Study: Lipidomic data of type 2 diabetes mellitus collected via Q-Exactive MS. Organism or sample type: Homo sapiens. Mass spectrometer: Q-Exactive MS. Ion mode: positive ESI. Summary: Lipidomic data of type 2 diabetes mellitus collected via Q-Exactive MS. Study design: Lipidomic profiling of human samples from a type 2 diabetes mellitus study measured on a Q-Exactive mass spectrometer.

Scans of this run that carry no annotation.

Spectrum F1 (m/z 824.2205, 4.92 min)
"No.","m/z","интенсивность"
"1","630.1916","999"
"2","557.1629","212"
"3","571.1777","157"
"4","631.1958","138"
"5","498.1491","129"
"6","824.2151","54"
"7","70.0222","44"
"8","92.0200","36"
"9","184.0736","35"
"10","499.1530","32"

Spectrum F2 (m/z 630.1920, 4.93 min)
"No.","m/z","интенсивность"
"1","630.1918","999"
"2","104.1073","503"
"3","498.1497","299"
"4","557.1620","262"
"5","571.1798","219"
"6","105.1104","155"
"7","558.1649","35"
"8","70.0220","34"
"9","499.1541","33"
"10","106.1115","23"

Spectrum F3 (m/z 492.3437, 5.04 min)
"No.","m/z","интенсивность"
"1","168.0765","999"
"2","492.3430","478"
"3","298.3466","464"
"4","228.0972","419"
"5","95.0860","87"
"6","81.0704","47"
"7","100.1130","36"
"8","119.0857","34"
"9","195.0361","32"
"10","71.0862","31"

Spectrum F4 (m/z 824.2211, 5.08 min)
"No.","m/z","интенсивность"
"1","630.1920","999"
"2","557.1640","238"
"3","571.1788","175"
"4","498.1497","160"
"5","631.1962","158"
"6","70.0222","43"
"7","558.1683","38"
"8","104.1073","34"
"9","824.2222","32"

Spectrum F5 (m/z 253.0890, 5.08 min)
"No.","m/z","интенсивность"
"1","59.0612","999"
"2","116.9682","517"
"3","195.0361","425"
"4","108.9268","275"
"5","168.9839","228"
"6","132.9630","96"
"7","126.9373","61"
"8","92.0200","51"
"9","193.0024","25"

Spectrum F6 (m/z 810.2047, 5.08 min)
"No.","m/z","интенсивность"
"1","616.1757","999"
"2","557.1628","382"
"3","617.1803","156"
"4","498.1530","121"
"5","184.0727","86"
"6","810.1937","62"
"7","558.1621","45"
"8","616.0712","24"
"9","104.1072","23"

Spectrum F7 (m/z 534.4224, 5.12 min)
"No.","m/z","интенсивность"
"1","237.0827","999"
"2","195.0360","916"
"3","116.9681","885"
"4","298.3466","399"
"5","134.9784","91"
"6","152.9889","45"
"7","299.3503","41"
"8","238.0865","39"
"9","196.0393","27"
"10","92.0204","22"

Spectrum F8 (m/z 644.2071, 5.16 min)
"No.","m/z","интенсивность"
"1","644.2074","999"
"2","571.1785","430"
"3","498.1501","322"
"4","299.1393","169"
"5","499.1552","139"
"6","572.1819","79"
"7","92.0238","72"
"8","59.0612","47"
"9","300.1424","35"
"10","116.9682","30"

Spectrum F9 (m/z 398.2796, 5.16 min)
"No.","m/z","интенсивность"
"1","362.3023","999"
"2","398.2806","370"
"3","115.0756","75"
"4","348.2874","53"
"5","363.3051","53"

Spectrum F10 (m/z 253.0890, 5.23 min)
"No.","m/z","интенсивность"
"1","59.0612","999"
"2","116.9682","426"
"3","195.0360","417"
"4","108.9269","297"
"5","168.9838","213"
"6","132.9622","73"
"7","193.0023","35"
"8","92.0241","21"

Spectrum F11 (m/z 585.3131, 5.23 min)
"No.","m/z","интенсивность"
"1","299.1386","999"
"2","195.0360","920"
"3","116.9681","646"
"4","300.1418","90"
"5","271.1436","69"
"6","152.9889","27"
"7","134.9782","24"
"8","284.1148","20"

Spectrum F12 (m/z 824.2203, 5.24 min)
"No.","m/z","интенсивность"
"1","630.1921","999"
"2","557.1649","189"
"3","571.1790","181"
"4","631.1937","151"
"5","498.1499","123"
"6","184.0731","120"
"7","824.2107","54"
"8","70.0220","46"
"9","70.0184","21"

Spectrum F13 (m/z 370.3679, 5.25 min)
"No.","m/z","интенсивность"
"1","195.0360","999"
"2","116.9682","919"
"3","370.3671","356"
"4","58.0659","219"
"5","296.3310","206"
"6","329.0067","119"
"7","268.9499","75"
"8","118.9839","48"
"9","310.9967","44"
"10","184.8559","40"

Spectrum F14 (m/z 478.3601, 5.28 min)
"No.","m/z","интенсивность"
"1","195.0360","999"
"2","116.9681","502"
"3","284.3306","220"
"4","60.0815","33"
"5","59.0610","24"
"6","285.3347","21"
"7","92.0207","21"
"8","71.0861","20"
"9","134.9783","20"

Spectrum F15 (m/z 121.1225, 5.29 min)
"No.","m/z","интенсивность"
"1","60.0451","999"
"2","53.0029","637"
"3","65.0392","622"
"4","59.0498","597"
"5","93.0452","418"
"6","61.0291","351"
"7","60.0531","288"

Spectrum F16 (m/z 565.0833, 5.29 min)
"No.","m/z","интенсивность"
"1","195.0361","999"
"2","371.0539","658"
"3","116.9682","569"
"4","329.0067","91"
"5","89.0602","79"
"6","268.9492","67"
"7","310.9964","64"
"8","118.9838","42"
"9","133.0860","40"
"10","184.8564","33"

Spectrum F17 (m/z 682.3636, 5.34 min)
"No.","m/z","интенсивность"
"1","637.3046","999"
"2","449.1477","191"
"3","638.3087","143"
"4","83.0497","122"
"5","581.2422","109"
"6","147.1165","72"
"7","57.0707","66"
"8","489.3529","34"
"9","270.3138","23"
"10","195.0368","20"

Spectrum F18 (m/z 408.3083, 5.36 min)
"No.","m/z","интенсивность"
"1","81.0191","999"
"2","250.1775","985"
"3","221.1748","726"
"4","94.0268","329"
"5","266.1724","287"
"6","178.1201","130"
"7","206.1513","123"
"8","164.1045","112"
"9","150.0890","100"
"10","108.0423","95"

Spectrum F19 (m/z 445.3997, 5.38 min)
"No.","m/z","интенсивность"
"1","60.0816","999"
"2","59.0612","584"
"3","410.2878","143"
"4","60.0564","44"
"5","95.0860","34"
"6","81.0705","33"

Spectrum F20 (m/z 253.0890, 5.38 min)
"No.","m/z","интенсивность"
"1","59.0612","999"
"2","116.9682","471"
"3","195.0361","378"
"4","108.9269","281"
"5","168.9840","213"
"6","132.9633","95"
"7","126.9371","39"
"8","150.9559","35"
"9","211.0309","32"
"10","95.0862","27"

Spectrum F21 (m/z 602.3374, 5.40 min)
"No.","m/z","интенсивность"
"1","217.0178","999"
"2","250.1774","983"
"3","221.1746","917"
"4","81.0191","616"
"5","266.1721","406"
"6","94.0269","246"
"7","362.3019","169"
"8","408.3089","160"
"9","406.2939","140"
"10","164.1046","110"

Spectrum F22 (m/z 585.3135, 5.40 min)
"No.","m/z","интенсивность"
"1","195.0361","999"
"2","116.9682","721"
"3","299.1391","192"
"4","73.0291","35"
"5","196.0397","32"
"6","152.9890","25"
"7","60.0816","25"

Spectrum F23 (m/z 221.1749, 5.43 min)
"No.","m/z","интенсивность"
"1","118.9839","999"
"2","81.0192","820"
"3","178.1223","602"
"4","119.0495","506"
"5","94.0269","432"
"6","58.0659","431"
"7","161.0304","404"
"8","98.9759","398"
"9","90.9771","198"
"10","116.9858","179"

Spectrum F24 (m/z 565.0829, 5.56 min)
"No.","m/z","интенсивность"
"1","195.0361","999"
"2","371.0541","694"
"3","116.9682","559"
"4","329.0070","89"
"5","89.0603","70"
"6","268.9492","65"
"7","310.9957","55"
"8","118.9838","52"
"9","159.0146","34"
"10","372.0583","33"

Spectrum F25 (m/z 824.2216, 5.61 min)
"No.","m/z","интенсивность"
"1","630.1919","999"
"2","184.0733","372"
"3","557.1636","212"
"4","498.1481","174"
"5","571.1781","158"
"6","631.1946","128"
"7","92.0211","115"
"8","185.0770","47"
"9","70.0217","34"
"10","86.0970","33"

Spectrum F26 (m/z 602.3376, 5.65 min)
"No.","m/z","интенсивность"
"1","217.0178","999"
"2","221.1747","545"
"3","250.1774","531"
"4","81.0191","390"
"5","266.1711","178"
"6","94.0268","140"
"7","362.3012","93"
"8","220.1669","75"
"9","222.1808","69"
"10","164.1047","60"

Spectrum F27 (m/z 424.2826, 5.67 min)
"No.","m/z","интенсивность"
"1","159.0275","999"
"2","237.1484","143"
"3","160.0317","82"
"4","96.9929","60"
"5","95.0857","30"
"6","81.0703","27"
"7","266.1507","25"

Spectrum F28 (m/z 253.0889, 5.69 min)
"No.","m/z","интенсивность"
"1","59.0612","999"
"2","195.0360","458"
"3","116.9682","403"
"4","108.9268","92"
"5","168.9839","63"
"6","132.9633","24"

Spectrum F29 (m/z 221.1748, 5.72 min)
"No.","m/z","интенсивность"
"1","81.0191","999"
"2","94.0267","702"
"3","118.9839","254"
"4","98.9758","203"
"5","178.1204","180"
"6","90.9770","140"
"7","150.0889","126"
"8","119.0492","124"
"9","108.0423","113"
"10","58.0658","97"

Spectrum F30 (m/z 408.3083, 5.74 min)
"No.","m/z","интенсивность"
"1","81.0192","999"
"2","221.1747","849"
"3","250.1775","791"
"4","94.0269","360"
"5","266.1729","179"
"6","150.0890","148"
"7","206.1515","124"
"8","108.0423","117"
"9","192.1355","105"
"10","222.1802","65"

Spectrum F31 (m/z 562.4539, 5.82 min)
"No.","m/z","интенсивность"
"1","368.4248","999"
"2","120.0809","209"
"3","369.4282","102"
"4","180.1019","84"
"5","200.2375","37"
"6","104.1074","37"
"7","195.0363","22"

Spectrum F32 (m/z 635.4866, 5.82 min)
"No.","m/z","интенсивность"
"1","635.4872","999"
"2","195.0366","268"
"3","116.9685","186"
"4","441.2960","169"
"5","217.0178","166"
"6","184.0734","64"
"7","416.3571","47"
"8","59.0609","35"
"9","59.0658","33"

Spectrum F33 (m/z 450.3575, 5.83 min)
"No.","m/z","интенсивность"
"1","60.0816","999"
"2","149.0232","206"
"3","59.0612","140"
"4","71.0862","62"
"5","73.0290","37"
"6","57.0706","36"
"7","167.0336","31"
"8","92.0193","21"

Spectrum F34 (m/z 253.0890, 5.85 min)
"No.","m/z","интенсивность"
"1","59.0612","999"
"2","195.0359","464"
"3","116.9681","454"
"4","108.9268","274"
"5","168.9840","207"
"6","132.9631","95"
"7","126.9372","48"
"8","92.0207","47"
"9","193.0023","38"
"10","150.9557","21"

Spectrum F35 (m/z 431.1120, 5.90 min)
"No.","m/z","интенсивность"
"1","116.9682","999"
"2","195.0361","775"
"3","237.0827","579"
"4","104.0168","118"
"5","92.0214","86"
"6","134.9788","84"
"7","95.0859","33"
"8","85.0653","33"
"9","152.9899","27"
"10","67.0550","27"

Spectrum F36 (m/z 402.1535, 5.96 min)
"No.","m/z","интенсивность"
"1","374.1468","999"
"2","241.0947","237"
"3","402.1544","207"
"4","70.0532","177"
"5","83.0610","166"
"6","173.0208","152"
"7","92.0197","91"
"8","375.1511","66"
"9","216.0615","54"
"10","212.0682","54"

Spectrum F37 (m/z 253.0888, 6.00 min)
"No.","m/z","интенсивность"
"1","59.0612","999"
"2","116.9681","483"
"3","195.0360","474"
"4","108.9267","338"
"5","168.9838","220"
"6","132.9629","101"
"7","126.9370","53"
"8","150.9557","40"
"9","95.0859","36"
"10","92.0197","28"

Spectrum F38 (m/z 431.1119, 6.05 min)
"No.","m/z","интенсивность"
"1","116.9682","999"
"2","195.0360","844"
"3","237.0827","793"
"4","134.9786","103"
"5","60.0815","34"
"6","92.0194","29"
"7","413.3414","27"
"8","92.0244","26"
"9","152.9892","25"
"10","85.0654","23"

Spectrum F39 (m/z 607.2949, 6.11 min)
"No.","m/z","интенсивность"
"1","217.0177","999"
"2","413.2657","521"
"3","218.0211","122"
"4","89.0601","110"
"5","59.0610","49"
"6","217.0386","47"
"7","328.1566","43"
"8","92.0231","40"
"9","120.0811","37"
"10","414.2661","37"

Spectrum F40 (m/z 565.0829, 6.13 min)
"No.","m/z","интенсивность"
"1","195.0360","999"
"2","371.0539","673"
"3","116.9681","626"
"4","329.0072","88"
"5","268.9492","80"
"6","89.0602","65"
"7","310.9962","54"
"8","184.8554","48"
"9","159.0148","39"
"10","372.0575","39"

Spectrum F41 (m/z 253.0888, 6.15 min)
"No.","m/z","интенсивность"
"1","59.0611","999"
"2","116.9681","478"
"3","195.0358","460"
"4","108.9267","308"
"5","168.9840","210"
"6","132.9626","95"
"7","126.9371","42"
"8","150.9552","35"
"9","193.0029","21"

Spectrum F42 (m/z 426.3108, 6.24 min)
"No.","m/z","интенсивность"
"1","390.3336","999"
"2","426.3104","483"
"3","391.3373","118"
"4","376.3171","71"
"5","390.2825","27"
"6","59.0610","22"

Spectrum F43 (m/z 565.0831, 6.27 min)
"No.","m/z","интенсивность"
"1","195.0360","999"
"2","371.0540","654"
"3","116.9681","577"
"4","329.0071","89"
"5","89.0602","70"
"6","268.9497","62"
"7","310.9962","58"
"8","184.8558","33"
"9","133.0861","32"
"10","118.9838","29"

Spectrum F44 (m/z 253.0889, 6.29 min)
"No.","m/z","интенсивность"
"1","59.0612","999"
"2","116.9681","529"
"3","195.0359","437"
"4","108.9268","369"
"5","168.9839","248"
"6","132.9629","111"
"7","126.9371","55"
"8","150.9557","22"

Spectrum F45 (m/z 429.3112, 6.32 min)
"No.","m/z","интенсивность"
"1","390.3338","999"
"2","391.3371","570"
"3","429.3109","240"
"4","392.3404","164"
"5","90.0569","79"
"6","376.3182","75"
"7","377.3208","48"
"8","393.3432","26"
"9","165.0926","25"

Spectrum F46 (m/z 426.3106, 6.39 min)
"No.","m/z","интенсивность"
"1","390.3339","999"
"2","426.3107","383"
"3","391.3372","109"
"4","376.3187","72"

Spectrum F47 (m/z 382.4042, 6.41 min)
"No.","m/z","интенсивность"
"1","58.0659","999"
"2","382.4027","982"
"3","324.3621","925"
"4","325.3655","87"
"5","354.3718","74"
"6","83.0859","36"

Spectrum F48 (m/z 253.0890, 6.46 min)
"No.","m/z","интенсивность"
"1","59.0612","999"
"2","116.9682","527"
"3","195.0360","428"
"4","108.9268","375"
"5","168.9839","240"
"6","132.9625","96"
"7","126.9374","63"
"8","150.9554","52"

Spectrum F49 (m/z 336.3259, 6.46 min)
"No.","m/z","интенсивность"
"1","336.3241","999"
"2","319.2996","541"
"3","95.0859","500"
"4","81.0705","459"
"5","69.0705","458"
"6","109.1014","401"
"7","97.1015","365"
"8","83.0861","352"
"9","67.0549","331"
"10","57.0705","211"

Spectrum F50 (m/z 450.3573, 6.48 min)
"No.","m/z","интенсивность"
"1","60.0816","999"
"2","149.0231","238"
"3","59.0612","147"
"4","71.0862","58"
"5","167.0343","49"
"6","57.0706","41"
"7","336.3257","39"
"8","368.3496","37"
"9","92.0204","29"

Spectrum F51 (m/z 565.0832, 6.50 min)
"No.","m/z","интенсивность"
"1","195.0360","999"
"2","116.9681","652"
"3","371.0540","624"
"4","329.0073","94"
"5","89.0602","67"
"6","268.9499","66"
"7","310.9968","59"
"8","133.0859","41"
"9","184.8561","40"
"10","372.0573","38"

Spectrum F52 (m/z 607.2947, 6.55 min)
"No.","m/z","интенсивность"
"1","217.0179","999"
"2","413.2659","520"
"3","92.0216","113"
"4","218.0215","110"
"5","165.0913","109"
"6","89.0602","58"
"7","59.0611","45"
"8","301.1402","36"
"9","418.7231","36"
"10","133.0865","33"

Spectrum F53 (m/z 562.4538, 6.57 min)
"No.","m/z","интенсивность"
"1","195.0360","999"
"2","116.9682","986"
"3","237.0826","970"
"4","326.3774","383"
"5","368.4251","128"
"6","134.9786","96"
"7","152.9889","68"
"8","92.0222","66"
"9","238.0866","30"
"10","369.4311","26"

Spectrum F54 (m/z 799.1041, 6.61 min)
"No.","m/z","интенсивность"
"1","217.0179","999"
"2","184.0733","367"
"3","411.0464","240"
"4","86.0968","54"
"5","92.0213","48"
"6","124.9998","36"
"7","780.5438","24"

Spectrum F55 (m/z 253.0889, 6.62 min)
"No.","m/z","интенсивность"
"1","59.0612","999"
"2","195.0360","527"
"3","116.9681","470"
"4","108.9267","346"
"5","168.9839","228"
"6","132.9630","100"
"7","126.9373","67"
"8","193.0025","37"
"9","150.9557","36"

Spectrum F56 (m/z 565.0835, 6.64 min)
"No.","m/z","интенсивность"
"1","195.0360","999"
"2","371.0540","673"
"3","116.9682","617"
"4","329.0076","77"
"5","89.0602","76"
"6","268.9491","60"
"7","310.9965","51"
"8","118.9838","37"
"9","184.8565","34"
"10","133.0857","33"

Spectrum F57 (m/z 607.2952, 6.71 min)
"No.","m/z","интенсивность"
"1","217.0179","999"
"2","413.2661","506"
"3","60.0816","127"
"4","92.0200","102"
"5","195.0361","100"
"6","89.0602","96"
"7","59.0611","87"
"8","81.0705","45"
"9","301.1410","41"
"10","100.1124","39"

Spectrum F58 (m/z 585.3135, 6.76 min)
"No.","m/z","интенсивность"
"1","195.0360","999"
"2","116.9681","712"
"3","361.2321","391"
"4","59.0611","46"
"5","121.1013","31"
"6","95.0855","26"

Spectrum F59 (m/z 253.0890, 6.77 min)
"No.","m/z","интенсивность"
"1","59.0612","999"
"2","195.0360","437"
"3","116.9682","412"
"4","108.9267","127"
"5","168.9836","76"
"6","132.9626","38"
"7","150.9558","22"

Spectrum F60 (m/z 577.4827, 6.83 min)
"No.","m/z","интенсивность"
"1","81.0705","999"
"2","95.0860","735"
"3","577.4885","721"
"4","121.1011","702"
"5","69.0706","689"
"6","139.1116","622"
"7","559.4720","619"
"8","67.0549","616"
"9","203.1276","559"
"10","93.0703","491"

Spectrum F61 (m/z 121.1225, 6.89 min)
"No.","m/z","интенсивность"
"1","65.0394","999"
"2","92.0239","880"
"3","60.0451","657"
"4","53.0030","652"
"5","59.0499","541"
"6","93.0705","484"
"7","93.0339","412"
"8","60.0532","393"
"9","61.0294","334"
"10","116.0241","269"

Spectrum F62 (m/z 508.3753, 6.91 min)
"No.","m/z","интенсивность"
"1","168.0766","999"
"2","508.3742","507"
"3","228.0976","416"
"4","141.0656","34"
"5","169.0600","31"
"6","83.0608","28"
"7","95.0859","26"
"8","92.0190","24"

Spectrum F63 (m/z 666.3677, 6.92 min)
"No.","m/z","интенсивность"
"1","621.3101","999"
"2","223.0515","270"
"3","666.3668","225"
"4","509.1849","166"
"5","622.3141","163"
"6","57.0707","130"
"7","433.1543","111"
"8","147.1167","104"
"9","279.1143","102"
"10","453.1219","80"

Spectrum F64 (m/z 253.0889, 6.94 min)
"No.","m/z","интенсивность"
"1","59.0612","999"
"2","195.0359","483"
"3","116.9682","398"
"4","108.9268","127"
"5","168.9837","91"
"6","92.0243","30"
"7","150.9556","27"
"8","132.9624","27"
"9","134.9784","27"

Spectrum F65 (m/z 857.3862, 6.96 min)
"No.","m/z","интенсивность"
"1","195.0360","999"
"2","116.9681","942"
"3","237.0827","849"
"4","184.0732","120"
"5","134.9784","95"
"6","152.9886","44"
"7","236.1670","39"
"8","238.0863","29"
"9","104.0709","26"
"10","196.0403","24"

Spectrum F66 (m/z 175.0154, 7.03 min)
"No.","m/z","интенсивность"
"1","88.0220","999"
"2","130.0322","839"
"3","116.9681","741"
"4","98.0968","641"
"5","156.1381","574"
"6","92.9320","226"
"7","175.0154","225"
"8","114.9527","200"
"9","133.9583","170"
"10","86.0065","114"

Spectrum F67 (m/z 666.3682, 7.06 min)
"No.","m/z","интенсивность"
"1","621.3101","999"
"2","223.0517","268"
"3","666.3665","238"
"4","509.1855","201"
"5","622.3149","158"
"6","57.0707","138"
"7","147.1167","122"
"8","279.1141","117"
"9","433.1546","111"
"10","453.1226","103"

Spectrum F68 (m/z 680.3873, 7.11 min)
"No.","m/z","интенсивность"
"1","59.0612","999"
"2","60.0816","399"
"3","621.3103","225"
"4","223.0517","81"
"5","680.3833","64"
"6","509.1864","40"
"7","57.0707","35"
"8","453.1211","29"
"9","279.1154","27"
"10","565.2513","27"

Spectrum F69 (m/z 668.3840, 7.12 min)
"No.","m/z","интенсивность"
"1","117.0101","999"
"2","623.3253","999"
"3","417.1587","521"
"4","83.0497","447"
"5","159.0204","193"
"6","361.0965","186"
"7","165.0309","166"
"8","147.0206","139"
"9","624.3289","130"
"10","57.0707","103"

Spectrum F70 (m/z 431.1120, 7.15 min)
"No.","m/z","интенсивность"
"1","60.0816","999"
"2","116.9682","810"
"3","195.0361","714"
"4","237.0827","549"
"5","150.0585","129"
"6","134.9788","112"
"7","104.0532","105"
"8","413.3442","25"
"9","90.9776","25"
"10","56.0502","23"

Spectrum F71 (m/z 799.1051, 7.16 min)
"No.","m/z","интенсивность"
"1","217.0178","999"
"2","411.0468","263"
"3","184.0731","148"
"4","104.1071","20"

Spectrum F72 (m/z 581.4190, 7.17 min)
"No.","m/z","интенсивность"
"1","564.3924","999"
"2","326.1629","282"
"3","565.3951","129"
"4","243.0889","105"
"5","242.1048","102"
"6","60.0816","101"
"7","57.0706","81"
"8","59.0611","48"
"9","546.3831","29"
"10","252.0897","28"

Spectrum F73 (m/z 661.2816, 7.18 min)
"No.","m/z","интенсивность"
"1","661.2861","999"
"2","92.0208","234"
"3","195.0358","75"
"4","422.4934","61"
"5","97.0761","54"
"6","630.3762","51"
"7","116.9685","49"
"8","189.1720","49"
"9","206.2174","46"

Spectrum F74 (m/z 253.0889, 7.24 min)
"No.","m/z","интенсивность"
"1","59.0612","999"
"2","116.9682","467"
"3","195.0361","420"
"4","108.9268","346"
"5","168.9838","220"
"6","132.9627","92"
"7","92.0200","37"
"8","211.0314","34"
"9","150.9557","34"
"10","126.9373","29"

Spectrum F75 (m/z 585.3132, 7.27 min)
"No.","m/z","интенсивность"
"1","195.0359","999"
"2","116.9681","739"
"3","58.0659","54"
"4","140.1430","45"
"5","73.0290","34"
"6","92.0194","21"

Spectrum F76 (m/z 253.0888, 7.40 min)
"No.","m/z","интенсивность"
"1","59.0612","999"
"2","195.0361","437"
"3","116.9682","415"
"4","108.9269","333"
"5","168.9840","227"
"6","132.9629","100"
"7","126.9371","77"
"8","150.9557","45"
"9","211.0310","35"
"10","81.0705","35"

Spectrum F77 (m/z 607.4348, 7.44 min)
"No.","m/z","интенсивность"
"1","590.4084","999"
"2","326.1627","878"
"3","217.0179","487"
"4","413.2664","207"
"5","243.0892","179"
"6","242.1054","161"
"7","57.0707","153"
"8","591.4202","118"
"9","89.0601","90"
"10","195.0360","81"

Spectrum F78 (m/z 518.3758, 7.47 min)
"No.","m/z","интенсивность"
"1","361.1921","999"
"2","473.3174","741"
"3","305.1297","516"
"4","417.2549","409"
"5","249.0670","293"
"6","474.3211","101"
"7","518.3754","101"
"8","362.1954","84"
"9","57.0707","57"
"10","418.2572","35"

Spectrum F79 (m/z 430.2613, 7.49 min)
"No.","m/z","интенсивность"
"1","358.3073","999"
"2","430.2615","445"
"3","116.9681","368"
"4","195.0359","299"
"5","237.0827","179"
"6","359.3117","88"
"7","394.2843","84"
"8","146.0918","28"
"9","92.0227","23"

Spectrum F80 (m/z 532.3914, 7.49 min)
"No.","m/z","интенсивность"
"1","59.0612","999"
"2","361.1922","758"
"3","473.3176","570"
"4","305.1298","407"
"5","60.0816","368"
"6","417.2551","300"
"7","249.0671","225"
"8","532.3904","97"
"9","474.3203","59"
"10","362.1962","44"

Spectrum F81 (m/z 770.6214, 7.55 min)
"No.","m/z","интенсивность"
"1","361.1922","999"
"2","473.3178","708"
"3","305.1298","615"
"4","417.2550","376"
"5","249.0672","333"
"6","362.1969","97"
"7","474.3206","76"
"8","92.0195","63"
"9","195.0363","57"
"10","57.0707","51"

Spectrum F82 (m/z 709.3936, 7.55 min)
"No.","m/z","интенсивность"
"1","195.0358","999"
"2","116.9682","995"
"3","237.0828","967"
"4","92.0222","93"
"5","134.9786","64"
"6","703.5168","35"
"7","487.7739","31"
"8","167.8067","30"
"9","169.8697","28"
"10","75.8866","24"

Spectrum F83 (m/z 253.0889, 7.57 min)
"No.","m/z","интенсивность"
"1","59.0612","999"
"2","116.9682","456"
"3","195.0360","450"
"4","108.9268","403"
"5","168.9839","290"
"6","132.9630","111"
"7","150.9557","60"
"8","126.9371","59"
"9","211.0316","32"

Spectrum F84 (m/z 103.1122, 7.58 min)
"No.","m/z","интенсивность"
"1","61.0292","999"
"2","74.0971","504"
"3","53.0031","376"
"4","58.0659","268"
"5","60.0816","246"
"6","60.0452","173"
"7","72.0815","94"
"8","59.0501","58"
"9","60.0534","52"
"10","86.0606","50"

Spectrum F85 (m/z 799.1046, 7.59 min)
"No.","m/z","интенсивность"
"1","217.0178","999"
"2","411.0460","254"
"3","184.0733","158"
"4","104.1075","21"

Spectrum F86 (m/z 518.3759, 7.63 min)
"No.","m/z","интенсивность"
"1","361.1922","999"
"2","473.3177","726"
"3","305.1299","445"
"4","417.2548","435"
"5","249.0663","206"
"6","518.3755","91"
"7","362.1947","75"
"8","474.3220","71"
"9","57.0707","60"
"10","100.1124","55"

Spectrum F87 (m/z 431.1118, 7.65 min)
"No.","m/z","интенсивность"
"1","116.9682","999"
"2","195.0361","959"
"3","237.0826","829"
"4","134.9785","108"
"5","92.0240","43"
"6","60.0816","34"
"7","152.9892","29"
"8","92.0191","26"
"9","413.3398","25"
"10","90.9771","24"

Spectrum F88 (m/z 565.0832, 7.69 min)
"No.","m/z","интенсивность"
"1","195.0360","999"
"2","371.0540","814"
"3","116.9682","634"
"4","329.0065","90"
"5","268.9495","64"
"6","89.0602","60"
"7","310.9964","46"
"8","118.9837","40"
"9","104.1073","39"
"10","372.0575","38"

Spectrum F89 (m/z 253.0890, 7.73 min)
"No.","m/z","интенсивность"
"1","59.0612","999"
"2","116.9682","517"
"3","195.0361","460"
"4","108.9269","388"
"5","168.9840","241"
"6","132.9631","112"
"7","126.9371","72"
"8","150.9557","38"
"9","193.0026","33"
"10","98.9849","23"

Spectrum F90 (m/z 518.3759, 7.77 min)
"No.","m/z","интенсивность"
"1","60.0816","999"
"2","59.0612","725"
"3","235.0519","139"
"4","347.1769","125"
"5","291.1148","103"
"6","518.3739","98"
"7","459.3019","83"
"8","403.2395","60"
"9","100.1125","52"

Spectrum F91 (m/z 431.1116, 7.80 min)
"No.","m/z","интенсивность"
"1","116.9681","999"
"2","237.0828","913"
"3","195.0361","876"
"4","92.0206","114"
"5","134.9785","85"
"6","60.0815","45"
"7","90.9770","40"
"8","81.0704","37"
"9","237.1072","34"
"10","152.9889","32"

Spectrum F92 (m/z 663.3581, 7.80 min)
"No.","m/z","интенсивность"
"1","217.0179","999"
"2","469.3297","578"
"3","495.2669","286"
"4","327.0788","159"
"5","195.0355","130"
"6","470.3314","91"
"7","439.2031","84"
"8","383.1400","67"
"9","184.0738","66"
"10","607.3900","62"

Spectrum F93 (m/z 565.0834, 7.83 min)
"No.","m/z","интенсивность"
"1","195.0360","999"
"2","116.9682","616"
"3","371.0540","609"
"4","329.0072","78"
"5","310.9967","65"
"6","89.0602","64"
"7","268.9493","63"
"8","372.0588","40"
"9","118.9838","33"
"10","133.0860","30"

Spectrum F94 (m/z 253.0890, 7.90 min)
"No.","m/z","интенсивность"
"1","59.0612","999"
"2","116.9683","519"
"3","195.0361","460"
"4","108.9269","389"
"5","168.9841","251"
"6","132.9631","97"
"7","126.9373","71"
"8","193.0032","33"
"9","211.0304","32"

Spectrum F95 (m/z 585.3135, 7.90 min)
"No.","m/z","интенсивность"
"1","195.0360","999"
"2","116.9682","656"
"3","262.0448","190"
"4","198.0316","127"
"5","308.0491","116"
"6","152.0260","100"
"7","125.0153","38"
"8","92.0212","34"
"9","134.9785","28"
"10","196.0394","26"

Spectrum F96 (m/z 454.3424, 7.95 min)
"No.","m/z","интенсивность"
"1","413.2660","999"
"2","418.3649","773"
"3","454.3422","448"
"4","414.2684","100"
"5","419.3693","81"
"6","301.1414","74"
"7","404.3506","70"
"8","58.0660","29"
"9","189.0155","29"
"10","59.0613","25"

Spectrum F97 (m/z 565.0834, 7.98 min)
"No.","m/z","интенсивность"
"1","195.0360","999"
"2","371.0540","592"
"3","116.9682","590"
"4","329.0069","97"
"5","268.9499","68"
"6","89.0602","66"
"7","310.9971","65"
"8","118.9840","42"
"9","184.8555","39"
"10","133.0861","33"

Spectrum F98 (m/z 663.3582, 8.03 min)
"No.","m/z","интенсивность"
"1","217.0177","999"
"2","469.3282","626"
"3","495.2665","259"
"4","439.2045","185"
"5","92.0204","164"
"6","551.3256","160"
"7","327.0768","88"
"8","383.1401","83"
"9","607.3851","82"
"10","470.3287","63"

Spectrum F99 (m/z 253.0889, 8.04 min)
"No.","m/z","интенсивность"
"1","59.0612","999"
"2","116.9683","489"
"3","195.0361","436"
"4","108.9269","373"
"5","168.9840","207"
"6","132.9628","103"
"7","150.9561","36"
"8","126.9371","20"

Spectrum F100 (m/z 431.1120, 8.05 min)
"No.","m/z","интенсивность"
"1","116.9682","999"
"2","195.0361","900"
"3","237.0828","880"
"4","134.9787","118"
"5","92.0226","48"
"6","152.9884","46"
"7","60.0816","36"
"8","90.9773","29"
"9","238.0863","24"
"10","85.0652","20"
